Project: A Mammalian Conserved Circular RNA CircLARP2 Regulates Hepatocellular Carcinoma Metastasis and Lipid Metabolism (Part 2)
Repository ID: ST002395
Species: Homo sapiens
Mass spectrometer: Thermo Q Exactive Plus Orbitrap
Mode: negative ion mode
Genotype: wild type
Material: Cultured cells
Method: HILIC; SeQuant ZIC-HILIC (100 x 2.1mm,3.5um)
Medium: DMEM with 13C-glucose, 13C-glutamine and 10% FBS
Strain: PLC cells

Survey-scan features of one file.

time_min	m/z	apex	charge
0.67	162.839	8.1e7	1
0.67	158.847	5.0e6	-
0.67	166.833	2.4e6	-
0.67	161.842	2.0e6	-
0.69	161.850	1.3e6	-
0.70	205.839	4.3e6	-
0.70	209.834	1.5e6	-
0.70	207.836	4.3e6	-
0.70	125.873	3.5e6	1
0.70	163.847	1.4e6	-
0.72	218.817	5.6e6	-
0.72	220.814	5.4e6	-
0.73	222.811	1.9e6	-
0.73	241.823	1.2e6	-
0.73	287.101	1.9e6	-
0.74	272.090	3.4e6	-
0.74	273.094	1.2e6	1
0.74	183.848	1.6e6	-
0.75	178.880	1.2e6	-
0.78	121.033	3.3e6	-
0.83	126.881	1.3e6	-
0.83	136.910	1.3e6	1
1.01	310.002	1.3e6	1
1.03	218.103	9.5e6	1
1.11	158.082	1.5e6	1
1.21	102.949	1.1e6	-
1.22	146.939	4.2e6	-
1.22	190.928	2.7e6	1
1.22	235.926	1.5e6	-
1.35	145.050	2.2e6	1
1.48	207.931	1.1e6	-
2.03	172.098	8.0e6	1
2.17	159.066	1.3e6	1
2.30	186.113	5.2e7	1
2.30	254.101	3.0e6	1
2.35	191.094	1.2e6	1
2.38	173.082	5.3e6	1
2.44	249.023	2.0e6	1
2.45	261.134	1.9e6	1
2.45	200.129	2.8e6	1
